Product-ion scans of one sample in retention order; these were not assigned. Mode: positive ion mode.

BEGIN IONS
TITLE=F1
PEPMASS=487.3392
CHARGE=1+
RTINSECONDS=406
71.0858 7
101.9909 6
146.9818 34
162.1339 7
419.1754 10
444.2595 10
487.3415 100
END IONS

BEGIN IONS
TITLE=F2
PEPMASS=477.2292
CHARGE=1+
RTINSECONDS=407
136.9314 11
154.9420 39
172.9526 89
190.9632 29
210.9683 36
228.9789 46
246.9891 8
306.3167 8
324.3273 3
341.2372 7
421.2033 9
459.2187 13
477.2300 100
END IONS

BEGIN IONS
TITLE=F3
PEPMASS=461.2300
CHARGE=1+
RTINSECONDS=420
51.0822 4
91.9318 8
115.8879 6
136.9311 8
154.9416 13
172.9526 90
186.1676 7
190.9633 38
210.9686 11
267.2986 7
400.9014 6
443.2223 23
455.1883 6
461.2344 100
END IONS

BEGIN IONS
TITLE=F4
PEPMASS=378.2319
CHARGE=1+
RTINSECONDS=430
123.0441 12
149.0608 3
337.2065 43
355.2166 100
356.2203 4
373.2276 16
END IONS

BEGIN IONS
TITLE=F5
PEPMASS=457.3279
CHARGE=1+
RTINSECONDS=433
115.0368 3
242.0064 2
253.2242 2
274.2553 2
307.7538 2
321.2772 34
322.2795 12
457.3281 100
END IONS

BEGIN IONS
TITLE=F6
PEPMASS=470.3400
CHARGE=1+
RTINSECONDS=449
69.9148 6
98.9844 9
125.9774 5
155.0106 12
186.9685 13
321.2758 46
437.2014 8
470.3358 100
END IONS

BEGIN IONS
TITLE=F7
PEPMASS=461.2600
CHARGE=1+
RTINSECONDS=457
123.0441 7
148.9977 63
164.8879 5
198.9916 6
278.0093 6
313.2744 18
360.4110 6
461.2639 100
END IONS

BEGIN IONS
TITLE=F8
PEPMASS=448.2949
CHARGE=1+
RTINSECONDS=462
95.0857 2
134.9819 5
151.0754 3
155.0111 3
172.0495 2
183.0418 3
204.8393 3
296.1759 4
299.2344 45
300.2392 4
313.2743 4
430.3441 4
448.2957 100
END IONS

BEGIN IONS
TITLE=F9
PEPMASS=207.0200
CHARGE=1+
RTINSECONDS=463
115.9643 100
116.9724 6
133.9748 39
156.9908 5
165.9912 7
184.0018 11
END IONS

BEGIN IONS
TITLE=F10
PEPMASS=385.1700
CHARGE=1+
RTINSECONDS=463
131.0004 14
140.9846 25
143.0002 20
155.0002 21
167.0005 20
169.0161 27
170.9953 23
174.9902 45
185.0110 23
186.9903 15
189.0059 100
203.0211 20
205.0150 16
209.0110 22
211.0266 27
215.0211 21
223.0266 19
385.1680 78
END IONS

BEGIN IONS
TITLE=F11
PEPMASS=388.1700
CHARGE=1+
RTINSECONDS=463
132.9957 17
142.9807 28
144.9952 18
156.9959 22
168.9960 20
171.0111 25
172.9908 22
176.9857 45
187.0061 21
191.0013 100
192.0032 17
192.9970 23
205.0168 17
207.0107 21
213.0222 22
217.0156 20
225.0226 23
388.1667 33
END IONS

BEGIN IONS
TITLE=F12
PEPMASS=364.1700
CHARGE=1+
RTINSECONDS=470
132.9959 54
142.9801 52
144.9959 42
156.9960 55
159.0114 56
168.9960 36
171.0115 59
176.9857 80
185.0272 46
187.0064 68
191.0012 100
203.0015 47
205.0166 55
213.0219 48
225.0221 49
227.0378 40
231.0325 99
364.1657 43
END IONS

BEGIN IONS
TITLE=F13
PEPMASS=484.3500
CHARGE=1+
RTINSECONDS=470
115.0367 2
170.9799 2
321.2768 54
322.2802 2
437.2038 2
443.1216 2
484.3528 100
END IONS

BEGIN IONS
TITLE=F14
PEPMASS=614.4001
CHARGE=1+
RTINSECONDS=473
55.9349 13
59.0495 4
72.9374 5
129.9714 6
131.9870 4
151.9769 6
165.9713 5
237.0570 5
256.0751 5
263.0743 4
275.0736 14
277.0881 13
278.0957 15
295.0980 12
330.1261 5
332.1443 13
334.1594 100
335.1650 13
END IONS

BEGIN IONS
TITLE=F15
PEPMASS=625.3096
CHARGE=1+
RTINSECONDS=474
124.9379 8
268.9873 3
269.0164 100
331.1731 4
345.1540 3
347.1706 3
463.2196 55
463.2804 4
625.3127 15
END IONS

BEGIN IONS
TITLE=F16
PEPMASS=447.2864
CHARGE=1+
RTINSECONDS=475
95.0856 3
98.9843 38
134.9820 4
155.0108 97
168.9575 4
183.0421 100
186.9685 37
204.9791 11
313.2740 3
END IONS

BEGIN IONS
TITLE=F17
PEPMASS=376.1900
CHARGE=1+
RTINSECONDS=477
278.0960 6
330.1657 4
331.1356 7
333.1508 22
334.1595 25
335.1669 100
336.1690 8
353.1784 20
376.1938 5
END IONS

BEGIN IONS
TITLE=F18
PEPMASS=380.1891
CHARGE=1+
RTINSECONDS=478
144.9956 9
169.0315 9
172.9912 14
174.9905 8
176.9861 35
187.0068 14
189.0059 27
191.0010 77
199.0265 8
205.0174 41
213.0214 8
227.0385 10
231.0325 12
241.0540 28
255.0691 9
337.1462 12
338.1700 41
339.1637 100
END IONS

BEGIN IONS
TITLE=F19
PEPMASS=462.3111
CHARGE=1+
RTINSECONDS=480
53.9451 3
71.0859 4
74.0379 3
76.0860 4
126.0220 8
148.9977 26
163.1323 5
299.2336 47
300.2369 9
313.2755 5
379.1547 4
462.3133 100
END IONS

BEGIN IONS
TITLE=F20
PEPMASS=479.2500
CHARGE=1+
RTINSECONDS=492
55.9156 2
56.9034 2
62.9823 55
81.0700 3
124.9375 30
156.9639 49
177.8705 3
196.9959 7
206.2422 3
246.8108 4
303.1179 3
343.0548 3
424.8981 3
427.1347 3
447.2254 74
448.2311 6
455.2715 3
479.2515 100
END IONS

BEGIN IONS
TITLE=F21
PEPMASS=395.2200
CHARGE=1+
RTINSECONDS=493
116.9720 36
116.9847 20
131.0004 20
145.0159 21
158.9953 32
173.0110 55
174.9902 68
177.0058 45
181.0524 18
185.0111 20
187.0264 21
189.0058 78
191.0214 21
203.0213 22
209.0837 19
313.1671 35
331.1780 100
349.1889 57
END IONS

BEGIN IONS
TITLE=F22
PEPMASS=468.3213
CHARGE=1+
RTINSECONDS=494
112.9995 1
172.0496 8
173.0572 4
187.0364 1
213.0896 4
319.2610 21
320.2630 2
468.3214 100
END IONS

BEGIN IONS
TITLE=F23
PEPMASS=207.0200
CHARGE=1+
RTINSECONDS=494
115.9642 100
116.9723 6
133.9748 39
156.9909 6
165.9912 6
184.0018 11
END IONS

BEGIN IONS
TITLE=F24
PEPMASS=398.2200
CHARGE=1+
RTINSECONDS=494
115.9643 29
118.9676 45
118.9801 31
132.9959 26
147.0111 24
160.9909 42
175.0064 72
176.9855 94
179.0014 48
187.0069 23
189.0222 25
191.0012 100
193.0166 24
205.0175 28
315.1635 25
333.1736 100
334.1755 31
351.1848 58
END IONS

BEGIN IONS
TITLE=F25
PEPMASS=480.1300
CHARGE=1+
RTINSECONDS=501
57.9353 6
62.9822 94
124.9379 53
153.9922 10
156.9641 100
169.0155 9
196.9948 18
280.9419 11
298.9507 7
310.9534 7
324.9673 10
367.0158 6
403.0875 8
417.0665 25
438.1082 7
447.2260 97
448.2303 40
449.0585 9
END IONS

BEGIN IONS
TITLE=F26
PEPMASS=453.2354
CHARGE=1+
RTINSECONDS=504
62.9823 51
113.0005 3
124.9377 33
156.9643 39
157.0348 3
161.9967 3
196.9960 12
339.0194 3
421.2103 90
422.2107 4
453.2366 100
END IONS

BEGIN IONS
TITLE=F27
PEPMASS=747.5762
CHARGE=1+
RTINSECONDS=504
59.0497 14
65.9478 5
173.0027 10
174.9819 10
196.8545 8
425.2857 100
481.3132 74
679.1122 8
END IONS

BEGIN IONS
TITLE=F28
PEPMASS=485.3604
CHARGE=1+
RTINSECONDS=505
56.9999 5
310.0247 8
330.7410 8
485.3613 100
END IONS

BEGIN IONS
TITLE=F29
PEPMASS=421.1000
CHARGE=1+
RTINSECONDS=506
57.0704 4
71.0860 3
95.0859 4
98.9844 12
123.0443 100
155.0106 27
169.0269 5
183.0421 28
189.0057 4
339.1833 3
389.3051 22
403.3597 4
END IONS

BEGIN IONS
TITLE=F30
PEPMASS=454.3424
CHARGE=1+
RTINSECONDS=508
172.0498 15
213.0894 2
305.2816 9
306.2846 1
454.3426 100
END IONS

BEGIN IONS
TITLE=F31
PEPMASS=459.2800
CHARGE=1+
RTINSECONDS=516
52.0819 4
58.0646 4
117.9595 7
134.9824 7
165.0912 45
352.1350 6
365.3047 11
426.0158 5
459.2830 100
END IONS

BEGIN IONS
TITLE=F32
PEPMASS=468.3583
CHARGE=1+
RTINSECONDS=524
58.0554 1
108.9381 1
184.1206 1
186.0657 14
187.0369 5
305.2825 8
468.3582 100
END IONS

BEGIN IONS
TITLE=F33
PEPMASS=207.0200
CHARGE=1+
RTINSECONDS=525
115.9642 100
116.9723 6
133.9748 38
156.9909 6
165.9912 6
184.0018 10
END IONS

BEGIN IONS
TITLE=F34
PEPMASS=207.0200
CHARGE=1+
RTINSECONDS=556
113.9638 3
115.9643 100
116.9724 6
133.9749 38
156.9910 6
165.9913 6
184.0019 11
END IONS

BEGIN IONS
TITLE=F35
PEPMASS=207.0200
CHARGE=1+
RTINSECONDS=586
115.9642 100
116.9725 5
133.9748 38
156.9908 6
165.9913 7
184.0019 11
END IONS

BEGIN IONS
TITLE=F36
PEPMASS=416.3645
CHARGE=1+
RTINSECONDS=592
71.0859 4
150.0678 21
151.0757 100
152.0809 8
177.0913 13
191.1070 28
205.1239 6
416.3658 39
END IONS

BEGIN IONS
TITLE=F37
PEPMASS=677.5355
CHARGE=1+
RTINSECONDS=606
57.0343 5
59.0496 27
67.0319 5
115.0366 7
233.2759 5
272.9073 5
339.2522 8
633.5529 5
677.5354 100
END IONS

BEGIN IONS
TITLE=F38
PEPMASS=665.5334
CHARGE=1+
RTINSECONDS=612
59.0497 3
115.0368 7
187.1811 3
203.1980 4
262.8661 3
325.2349 17
480.2065 4
509.1224 3
571.5613 3
665.5335 100
END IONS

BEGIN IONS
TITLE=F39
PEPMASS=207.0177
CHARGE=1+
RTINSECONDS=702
115.9643 100
116.9722 6
124.0869 4
133.9749 41
156.9912 7
165.9911 6
166.0976 3
184.0017 12
END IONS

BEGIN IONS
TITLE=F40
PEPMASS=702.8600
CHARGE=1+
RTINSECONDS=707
90.9768 48
158.9644 52
226.9519 100
294.9387 4
362.9265 12
END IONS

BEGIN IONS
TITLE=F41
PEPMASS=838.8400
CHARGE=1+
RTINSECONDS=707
90.9767 43
158.9644 46
226.9518 100
362.9273 18
430.9175 11
END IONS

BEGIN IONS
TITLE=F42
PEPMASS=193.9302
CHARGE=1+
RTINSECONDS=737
58.0657 23
107.0489 4
111.9685 15
113.9637 3
129.9791 5
135.0442 83
141.9709 4
142.9785 15
170.9140 32
170.9731 18
188.9249 100
193.9303 59
END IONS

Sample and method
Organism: Mus musculus
Mass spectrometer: Q Exactive
Study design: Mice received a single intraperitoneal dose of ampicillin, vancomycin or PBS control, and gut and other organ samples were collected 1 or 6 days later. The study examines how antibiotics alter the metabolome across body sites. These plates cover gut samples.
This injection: method: reverse phase C18, positive ESI, Q Exactive; material: caecum; extract: methanol-water (1:1)
Dataset: ABX 3D Mouse Plates 1-16
MassIVE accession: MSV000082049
